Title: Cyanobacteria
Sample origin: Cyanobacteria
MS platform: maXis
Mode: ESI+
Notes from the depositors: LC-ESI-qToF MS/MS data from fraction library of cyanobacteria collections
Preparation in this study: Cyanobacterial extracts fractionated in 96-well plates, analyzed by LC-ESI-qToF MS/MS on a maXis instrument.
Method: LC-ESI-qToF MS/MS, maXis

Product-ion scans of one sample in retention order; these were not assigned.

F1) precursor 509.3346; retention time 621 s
mz = [413.2664, 226.9708, 507.3309, 416.0087, 226.9228, 240.9047, 492.5471, 159.0659, 306.8916, 472.2629, 506.5652, 354.8203, 362.9147, 423.7652, 296.8039, 444.8667, 184.8861, 263.1260, 283.8072, 371.2347, 403.3882, 226.9486]
intensity = [100, 31, 26, 21, 15, 15, 15, 15, 15, 13, 13, 12, 11, 11, 11, 11, 11, 11, 11, 10, 10, 9]

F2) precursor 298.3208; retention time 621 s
mz = [184.8869, 147.0960, 228.9480, 206.8166, 250.8815, 245.8912, 147.1153, 145.9830, 102.8963, 204.8123, 220.9368, 252.8744]
intensity = [100, 81, 74, 66, 64, 61, 60, 59, 57, 53, 51, 47]

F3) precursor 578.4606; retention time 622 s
mz = [413.2724, 576.3942, 576.4685, 306.8929, 254.2845, 330.9045, 242.9201, 110.0295, 575.3857, 270.3065, 542.9326, 158.9661, 508.3146, 382.2254, 548.3300, 414.9835, 226.9528, 444.8722, 375.8979, 442.8693, 439.7908, 446.9062, 184.9786, 200.9548, 465.2448]
intensity = [100, 83, 72, 64, 60, 48, 47, 46, 46, 45, 45, 44, 44, 42, 42, 40, 39, 39, 38, 38, 37, 37, 35, 35, 29]

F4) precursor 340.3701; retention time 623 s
mz = [338.3426, 321.3149, 114.0917, 273.1549, 182.1587, 303.3062, 235.7599, 100.0777, 107.9687, 299.1556, 226.2202, 177.2127, 193.1943, 284.2901, 125.1174, 240.2209, 279.2574, 322.3167, 338.3758, 288.7319, 208.9039, 338.1090, 251.8075, 256.7711]
intensity = [100, 26, 23, 20, 19, 19, 18, 17, 17, 17, 15, 15, 15, 15, 14, 14, 14, 14, 14, 13, 12, 12, 12, 12]

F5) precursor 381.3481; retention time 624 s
mz = [252.8476, 107.9687, 378.2836, 242.9244, 294.2807, 259.0820, 184.8845, 145.9406, 292.8622, 343.1375]
intensity = [100, 96, 92, 84, 84, 82, 80, 78, 78, 78]

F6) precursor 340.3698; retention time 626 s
mz = [338.3425, 203.0283, 233.8746, 244.1538, 219.2075, 270.3231, 268.3046, 284.2946, 297.2647, 223.8849, 276.1591, 290.3568, 321.3149, 172.1281]
intensity = [100, 39, 39, 39, 36, 34, 33, 33, 32, 31, 29, 28, 28, 26]

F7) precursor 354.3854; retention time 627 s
mz = [284.2926, 300.2865, 313.9423, 254.2763, 285.2962, 288.9206, 212.8658, 352.3611, 286.9855, 75.0852, 315.1918, 218.9130, 158.0140, 314.1856, 242.8867, 310.9872, 276.1855, 339.3133, 124.1107, 332.7502, 301.2999, 343.6715, 267.2852]
intensity = [100, 38, 16, 15, 15, 15, 15, 15, 14, 14, 14, 14, 13, 13, 13, 13, 12, 12, 12, 12, 12, 12, 10]

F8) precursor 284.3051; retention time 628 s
mz = [243.8987, 182.1233, 261.1966, 105.8980, 282.2746, 218.9211, 156.1357, 242.8183, 187.1859, 267.2859, 98.0159, 210.8842, 282.2077, 245.8858, 263.8860, 71.0335, 217.0118, 269.1686, 282.2411]
intensity = [100, 95, 91, 88, 84, 82, 77, 77, 73, 73, 71, 71, 70, 68, 68, 64, 64, 63, 63]

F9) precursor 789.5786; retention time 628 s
mz = [729.5262, 279.0852, 617.4003, 677.4220, 297.0967, 787.5845, 786.5741, 226.9503, 674.4572, 730.5271, 506.2735, 505.2726, 618.3947, 650.7672, 362.9247, 550.2238, 207.1024, 499.8384, 281.0587, 281.0888, 673.4437, 243.9317, 507.4984, 318.1773, 496.8573, 550.7375, 591.3559, 263.1236]
intensity = [100, 93, 70, 65, 42, 39, 34, 34, 28, 28, 26, 25, 23, 22, 22, 22, 21, 21, 20, 20, 20, 19, 19, 18, 18, 18, 18, 18]

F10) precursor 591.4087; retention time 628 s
mz = [479.2722, 252.8765, 589.3955, 456.8347, 213.0758, 167.0714, 424.2214, 419.2352, 454.2825, 140.8663, 211.0640, 241.1125, 254.8790, 158.9610, 177.0824, 249.1170, 378.2941, 530.6400, 302.1432, 421.2507, 107.0748, 149.0557, 318.1808, 326.8443, 184.8882, 74.0953, 139.0721, 183.0645]
intensity = [100, 89, 81, 47, 44, 43, 43, 40, 39, 38, 38, 37, 35, 33, 33, 33, 33, 33, 33, 33, 32, 31, 31, 31, 30, 29, 29, 29]

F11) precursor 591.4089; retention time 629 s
mz = [226.9520, 184.8878, 589.4349, 479.2563, 589.3932, 235.1358, 320.8664, 252.8746, 588.4333, 522.8253, 515.3934, 553.8763, 456.8344, 354.2147, 526.3900, 158.9611, 526.9244, 543.4156, 149.0607, 351.1461, 388.8475, 405.1980, 282.3167, 456.3808, 480.2608, 532.3519, 398.9413, 550.3364]
intensity = [100, 97, 90, 80, 72, 70, 65, 63, 56, 45, 41, 41, 41, 40, 39, 38, 37, 36, 36, 36, 36, 35, 33, 33, 33, 32, 31, 31]

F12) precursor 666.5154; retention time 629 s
mz = [226.9515, 430.9185, 158.9636, 525.4863, 664.9173, 61.0346, 311.3039, 312.3048, 426.2615, 567.8818, 634.8934, 200.9505, 270.9780, 460.8304, 249.1423, 208.1850, 211.0636, 296.9423, 356.8377, 379.2085, 430.0791, 496.2457, 235.1181, 274.1322, 397.8766, 70.0090, 252.8693, 340.3370]
intensity = [100, 68, 63, 44, 39, 38, 37, 36, 36, 36, 36, 35, 35, 35, 34, 33, 33, 33, 33, 33, 33, 33, 32, 32, 32, 31, 30, 30]

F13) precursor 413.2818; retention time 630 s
mz = [301.1434, 125.0169, 339.3829, 372.1779, 411.4740, 401.2061, 346.1293, 410.4756, 189.0181, 302.1472, 245.2496, 368.3923, 374.8878, 388.8531, 106.9657, 140.9727, 156.9201, 270.7878, 349.8530, 411.3073, 376.3531, 371.1623, 410.9138]
intensity = [100, 32, 30, 30, 28, 27, 26, 26, 25, 25, 25, 25, 24, 24, 23, 23, 23, 23, 23, 20, 20, 19, 15]

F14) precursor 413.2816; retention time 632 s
mz = [411.3086, 411.4731, 410.3261, 385.2976, 248.1127, 408.7514, 411.2579, 371.1974, 277.9643, 301.1403, 129.9876, 226.9446, 302.1362, 411.4396, 371.1611]
intensity = [100, 54, 39, 38, 36, 36, 36, 35, 30, 29, 28, 28, 28, 28, 26]

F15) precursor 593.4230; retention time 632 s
mz = [591.3798, 213.0816, 184.8867, 252.8742, 524.8200, 149.0657, 421.2475, 235.1334, 121.0654, 74.8818, 143.1026, 484.3119, 456.8308, 226.9490, 422.2463, 139.0721, 177.0479, 252.9702, 468.2937, 581.6391, 369.1489, 520.6426, 389.8504, 481.2909, 322.3550, 437.2444, 458.8399, 483.5282]
intensity = [100, 71, 46, 45, 40, 39, 37, 35, 34, 34, 32, 31, 30, 29, 29, 28, 28, 28, 28, 28, 26, 26, 26, 26, 25, 25, 25, 25]

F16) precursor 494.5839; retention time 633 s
mz = [226.9513, 492.5496, 294.9348, 158.9654, 362.9271, 242.2811, 157.0871, 430.9170, 438.0022, 397.2850, 269.3029, 208.8285, 291.0590, 333.9273, 390.8099, 362.3512, 413.0601, 362.7984, 292.9635, 426.7914, 313.8398, 357.1383, 469.1039, 404.7577, 425.1279, 270.3182, 310.3065]
intensity = [100, 79, 34, 28, 27, 24, 21, 19, 18, 17, 15, 15, 15, 15, 15, 14, 14, 14, 14, 14, 13, 13, 13, 13, 13, 12, 12]

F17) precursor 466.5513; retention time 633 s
mz = [314.9691, 240.9086, 431.1608, 430.2686, 213.0225, 425.4398, 146.1229, 132.9840, 242.2760, 385.1805, 214.2427, 463.3156, 158.9621, 362.9179]
intensity = [100, 80, 78, 77, 75, 75, 65, 62, 62, 62, 60, 60, 50, 45]

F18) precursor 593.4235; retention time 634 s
mz = [591.3868, 252.8787, 421.2467, 213.0753, 456.8365, 419.2434, 184.8890, 481.2772, 177.0480, 388.8476, 482.7628, 497.9892, 249.1076, 315.3472, 151.0377, 531.3646, 533.3820, 236.9188, 140.0761, 214.0782, 367.1325, 235.0905, 418.9989, 454.8484, 158.9635, 494.5779, 282.2846, 346.7950]
intensity = [100, 51, 39, 38, 37, 32, 31, 28, 26, 26, 23, 22, 21, 20, 20, 20, 20, 19, 19, 19, 19, 18, 18, 18, 18, 18, 17, 17]

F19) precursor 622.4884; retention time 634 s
mz = [226.9522, 340.3541, 214.0782, 321.8693, 533.8265, 391.1681, 619.4335, 379.8092, 483.2046, 178.9811, 284.8047, 200.9464, 149.1335, 158.9635, 261.1291, 455.3521, 549.2673, 620.4087, 215.0782, 312.2940, 427.3220, 462.7417, 136.1167, 386.2320, 329.2595, 351.8623, 353.8961, 489.4236]
intensity = [100, 78, 77, 77, 71, 70, 70, 65, 65, 64, 64, 61, 59, 59, 59, 59, 59, 59, 58, 58, 58, 58, 55, 55, 54, 54, 54, 54]

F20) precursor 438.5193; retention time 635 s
mz = [371.1701, 214.2535, 417.4482, 158.9601, 308.3463, 320.8560, 215.0315, 311.9247, 363.1776, 243.9422, 226.9475, 301.2099, 268.1545, 348.4063, 436.4417]
intensity = [100, 83, 83, 77, 73, 72, 69, 67, 67, 61, 59, 59, 58, 58, 56]

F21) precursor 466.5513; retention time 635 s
mz = [272.2602, 230.9073, 316.8899, 158.9535, 317.2656, 397.2969, 464.3056, 265.0317, 461.0222, 166.0825, 270.3098, 408.6745, 226.9491, 253.1318, 373.0403, 396.9003, 411.7102]
intensity = [100, 88, 83, 78, 72, 72, 68, 67, 63, 62, 62, 62, 58, 58, 58, 58, 58]

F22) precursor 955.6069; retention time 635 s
mz = [953.6871, 226.9535, 315.0786, 883.7993, 542.8679, 484.8377, 456.8610, 560.5280, 551.7374, 218.9217, 482.7453, 685.8322, 268.1284, 294.9426, 718.8474, 107.0439, 256.9681, 513.3707, 950.2582, 494.5664, 572.4268, 620.0518, 894.6658, 300.8542, 425.1401, 242.9175, 899.5658, 953.5924]
intensity = [100, 85, 44, 44, 43, 42, 41, 41, 39, 38, 38, 38, 37, 36, 34, 33, 32, 32, 32, 31, 31, 31, 31, 31, 31, 30, 30, 30]

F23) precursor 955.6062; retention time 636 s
mz = [226.9491, 953.6850, 344.1878, 953.8809, 249.1231, 852.5156, 332.1801, 350.8399, 417.2300, 359.1795, 388.1624, 311.9984, 331.1181, 593.2931, 716.8581, 584.9218, 292.9497, 640.4106, 434.8920, 729.4672, 890.8062, 520.3837, 243.9421, 382.2020, 735.4352, 951.5772, 755.5240, 774.8467]
intensity = [100, 79, 66, 64, 61, 59, 54, 53, 52, 51, 51, 49, 49, 49, 49, 48, 47, 47, 46, 46, 46, 45, 44, 44, 44, 44, 42, 42]

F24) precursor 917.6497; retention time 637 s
mz = [415.1729, 749.4243, 527.2977, 471.2399, 528.3005, 750.4222, 693.3603, 416.1748, 563.2310, 637.3088, 564.2312, 732.4115, 417.1754, 529.2999, 219.1705, 751.4287, 226.9473, 806.4871, 472.2370, 675.3525, 805.4850, 163.1146, 676.3550, 619.2936, 267.1245, 731.4125, 862.5611, 694.3641]
intensity = [100, 90, 79, 64, 43, 34, 33, 24, 22, 20, 20, 19, 17, 17, 16, 16, 16, 16, 15, 15, 13, 12, 12, 12, 11, 11, 11, 11]

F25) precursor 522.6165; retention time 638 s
mz = [184.8899, 388.8547, 519.3267, 320.8635, 252.8754, 216.9385, 520.3022, 191.0999, 317.9137, 520.5803, 519.5716, 520.3812, 189.0064, 405.3625, 226.8936, 433.7598, 308.3288, 357.1495, 330.8358, 271.3152, 277.1652, 318.8663, 453.3412, 484.2945, 216.9150, 270.3327, 278.1402, 385.1688]
intensity = [100, 94, 93, 88, 73, 61, 60, 59, 59, 58, 56, 56, 55, 54, 53, 53, 52, 52, 51, 49, 49, 49, 49, 49, 48, 48, 47, 45]

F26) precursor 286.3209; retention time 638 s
mz = [284.2946, 284.3268, 268.2979, 207.1294, 257.1914, 192.8757, 244.8725, 242.2666, 107.9663, 146.1157, 260.0977, 238.9510, 268.1871, 284.0696, 270.0840]
intensity = [100, 43, 15, 14, 14, 14, 14, 13, 13, 13, 13, 12, 12, 12, 12]

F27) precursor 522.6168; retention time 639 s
mz = [270.3154, 184.8890, 320.8609, 519.5778, 226.9715, 520.5796, 519.2904, 520.4035, 290.1769, 153.0475, 216.9174, 388.8604, 441.2989, 154.9443, 514.3633, 519.9755, 280.1620, 227.8749, 318.8628, 337.8520, 503.4133, 298.2329, 320.7384, 485.8067, 283.9020, 455.3054, 509.3204]
intensity = [100, 60, 47, 37, 34, 34, 33, 33, 30, 28, 28, 28, 27, 25, 24, 24, 24, 23, 22, 22, 22, 22, 22, 22, 21, 21, 21]

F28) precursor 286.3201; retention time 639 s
mz = [284.2963, 230.8771, 243.8849, 269.3029, 232.0458, 276.0002, 268.2686, 110.0609, 263.8828, 271.1809, 261.8959]
intensity = [100, 21, 17, 15, 14, 14, 13, 12, 12, 12, 11]

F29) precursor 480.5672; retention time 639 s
mz = [441.2851, 242.2852, 478.7852, 297.1753, 478.5392, 289.9565, 299.9056, 277.1752, 227.2445, 229.2711, 256.2954, 282.3147, 436.3835, 226.9535, 226.2585, 335.1467, 269.8717, 238.2256, 219.1731, 289.1810, 445.2838]
intensity = [100, 98, 74, 54, 54, 48, 46, 45, 44, 44, 44, 43, 43, 42, 41, 40, 39, 37, 36, 36, 35]

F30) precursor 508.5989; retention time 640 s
mz = [226.9528, 506.4445, 465.0471, 396.9710, 505.3547, 242.2848, 221.8581, 460.1692, 212.2386, 306.8951, 352.7943, 506.5190, 158.9657, 487.2677, 492.5494, 487.8170, 442.3188, 506.4759, 306.9216, 371.1556, 441.2932, 184.8897, 269.9561, 270.9511, 268.9629, 380.4177, 308.8947, 224.9398]
intensity = [100, 65, 58, 56, 56, 55, 54, 54, 52, 52, 51, 51, 47, 47, 47, 46, 44, 44, 43, 43, 43, 42, 42, 42, 41, 41, 40, 39]
